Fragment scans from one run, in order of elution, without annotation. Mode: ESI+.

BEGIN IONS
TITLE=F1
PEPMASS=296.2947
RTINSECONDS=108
149.0191 999
59.0503 500
87.0424 500
136.0508 500
207.0741 500
END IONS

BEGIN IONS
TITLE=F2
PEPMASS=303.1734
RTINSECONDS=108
200.1585 999
55.0558 666
200.1466 666
214.0928 666
242.0870 666
285.3016 666
88.0733 333
90.0319 333
102.0923 333
106.0848 333
157.1007 333
159.0849 333
186.1118 333
200.1645 333
242.1045 333
268.0952 333
285.0904 333
285.0999 333
END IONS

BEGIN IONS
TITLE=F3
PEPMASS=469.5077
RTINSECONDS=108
230.2495 999
133.0759 500
256.2552 500
284.2843 500
284.2985 500
END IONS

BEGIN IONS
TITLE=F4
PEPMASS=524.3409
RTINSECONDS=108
184.0701 999
89.0572 500
133.0775 500
184.0987 500
END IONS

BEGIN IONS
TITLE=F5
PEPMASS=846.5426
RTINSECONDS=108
832.5629 999
184.0796 500
787.4781 500
832.5790 500
832.6074 500
END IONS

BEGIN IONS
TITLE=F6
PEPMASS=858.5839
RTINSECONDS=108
858.5336 999
858.6160 999
858.4678 333
858.4966 333
858.5583 333
858.6654 333
END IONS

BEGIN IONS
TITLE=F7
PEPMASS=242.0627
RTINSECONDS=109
43.0534 999
57.0717 666
71.0844 666
84.0417 666
116.0567 666
46.0669 333
86.0946 333
178.0781 333
196.0941 333
END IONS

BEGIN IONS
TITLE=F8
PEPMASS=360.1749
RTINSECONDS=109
243.0809 999
243.0984 666
73.0275 333
91.0468 333
183.0935 333
225.9901 333
244.0875 333
268.2888 333
312.2789 333
END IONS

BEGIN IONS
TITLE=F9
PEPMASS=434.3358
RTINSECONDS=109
89.0600 999
91.0629 999
124.9968 999
86.0946 500
133.0809 500
135.0823 500
434.3341 500
END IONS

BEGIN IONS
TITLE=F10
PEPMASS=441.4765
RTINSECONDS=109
256.2577 999
212.2362 666
230.2518 333
256.2780 333
441.4797 333
END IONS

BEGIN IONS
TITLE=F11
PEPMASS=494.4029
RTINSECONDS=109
240.0952 999
322.3539 999
340.3446 999
494.3991 999
END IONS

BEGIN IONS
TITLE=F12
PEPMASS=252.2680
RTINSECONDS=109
136.0542 999
133.1004 666
43.0202 333
88.0378 333
148.1064 333
160.0987 333
169.9576 333
172.1114 333
END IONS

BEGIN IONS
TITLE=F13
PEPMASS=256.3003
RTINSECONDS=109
154.0564 999
69.0636 500
71.0453 500
89.0573 500
120.0369 500
211.0730 500
256.3027 500
END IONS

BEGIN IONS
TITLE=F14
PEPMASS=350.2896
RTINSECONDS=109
244.2237 999
288.2455 487
350.2855 484
200.1925 292
218.0880 292
288.2646 292
70.0657 195
88.0708 195
200.2045 195
132.0971 97
146.1156 97
190.1422 97
256.2532 97
258.2524 97
271.0810 97
306.1287 97
END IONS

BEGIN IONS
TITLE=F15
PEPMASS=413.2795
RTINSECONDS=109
310.2831 999
206.0020 500
310.2583 500
END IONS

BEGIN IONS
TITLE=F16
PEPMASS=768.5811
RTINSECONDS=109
627.5462 999
184.0683 871
627.5181 412
709.4896 207
341.2915 104
482.3040 104
585.4705 104
709.4409 104
754.5140 104
766.1694 104
766.2160 104
END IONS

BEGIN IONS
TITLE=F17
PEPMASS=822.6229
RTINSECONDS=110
822.6312 999
184.0760 396
184.0645 297
763.4724 297
763.5073 198
763.5228 198
185.0744 99
763.4335 99
768.5594 99
END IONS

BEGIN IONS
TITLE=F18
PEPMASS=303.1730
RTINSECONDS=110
200.1448 999
200.1667 749
242.0938 500
57.0674 250
69.0671 250
70.0621 250
71.0821 250
87.0268 250
88.0154 250
88.0708 250
99.0219 250
101.0430 250
112.0381 250
116.0143 250
147.0514 250
186.0967 250
214.0827 250
241.2680 250
285.0907 250
285.2877 250
285.3043 250
END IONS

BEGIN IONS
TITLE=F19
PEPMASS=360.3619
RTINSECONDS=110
268.2979 999
91.0495 749
91.0602 749
360.3668 749
58.0632 250
116.0461 250
243.0940 250
256.2487 250
268.2795 250
286.1118 250
342.1279 250
END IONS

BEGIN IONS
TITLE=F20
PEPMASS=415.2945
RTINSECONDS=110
119.0873 999
89.0626 579
133.0906 464
45.0331 232
177.1193 232
312.3012 232
254.2752 116
312.2639 116
360.3641 116
END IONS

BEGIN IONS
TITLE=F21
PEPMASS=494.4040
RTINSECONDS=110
494.4084 999
340.3602 200
344.2991 200
388.3417 200
476.3294 200
END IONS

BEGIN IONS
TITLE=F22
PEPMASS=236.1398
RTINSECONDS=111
84.0829 999
190.0879 999
190.1247 999
194.1293 999
208.1373 999
208.1495 999
209.0628 999
218.1544 999
END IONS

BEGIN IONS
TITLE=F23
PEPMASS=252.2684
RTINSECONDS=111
136.0656 999
148.1132 999
101.0627 666
136.0558 666
58.9899 333
86.9927 333
87.0438 333
117.0519 333
119.0735 333
127.9535 333
131.0832 333
159.0992 333
177.9656 333
END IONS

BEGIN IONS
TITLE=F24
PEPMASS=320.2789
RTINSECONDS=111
228.2370 999
320.2808 400
91.0576 200
102.0867 200
200.1846 200
END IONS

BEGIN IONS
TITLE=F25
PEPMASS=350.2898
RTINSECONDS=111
244.2258 999
288.2598 489
146.1207 277
218.1025 277
45.0313 185
200.1965 185
218.0859 185
70.0633 92
117.0565 92
132.1036 92
190.1402 92
244.2566 92
277.0830 92
288.2741 92
END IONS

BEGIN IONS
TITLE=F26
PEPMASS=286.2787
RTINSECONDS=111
62.0627 999
71.0879 999
154.0981 999
268.3022 999
84.0571 666
223.0714 666
243.0850 666
268.2700 666
44.0447 333
44.0503 333
56.0507 333
57.0684 333
70.0632 333
95.0835 333
109.0726 333
136.0884 333
154.0614 333
156.0580 333
173.0878 333
243.0981 333
257.1062 333
268.2884 333
END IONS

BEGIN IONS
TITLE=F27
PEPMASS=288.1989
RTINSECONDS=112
116.0702 999
55.0547 500
58.0717 500
81.0643 500
87.0280 500
88.0773 500
118.0375 500
123.1232 500
169.9684 500
184.2073 500
215.1282 500
217.1466 500
271.0784 500
END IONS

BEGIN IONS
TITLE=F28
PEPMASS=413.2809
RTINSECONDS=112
170.0820 999
310.2505 666
95.0835 333
184.1997 333
252.2690 333
256.2529 333
310.2654 333
413.2838 333
END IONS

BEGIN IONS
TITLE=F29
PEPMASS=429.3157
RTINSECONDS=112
228.2367 999
70.0679 500
200.2042 500
256.2574 500
283.2427 500
326.2759 500
END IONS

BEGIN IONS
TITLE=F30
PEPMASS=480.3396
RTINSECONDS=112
480.3457 999
86.0958 250
END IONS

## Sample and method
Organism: Homo sapiens
Instrument: ABI Sciex 6600 TripleTOF
Genotype: wild type
Strain: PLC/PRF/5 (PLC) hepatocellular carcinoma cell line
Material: Cultured cells
Sample: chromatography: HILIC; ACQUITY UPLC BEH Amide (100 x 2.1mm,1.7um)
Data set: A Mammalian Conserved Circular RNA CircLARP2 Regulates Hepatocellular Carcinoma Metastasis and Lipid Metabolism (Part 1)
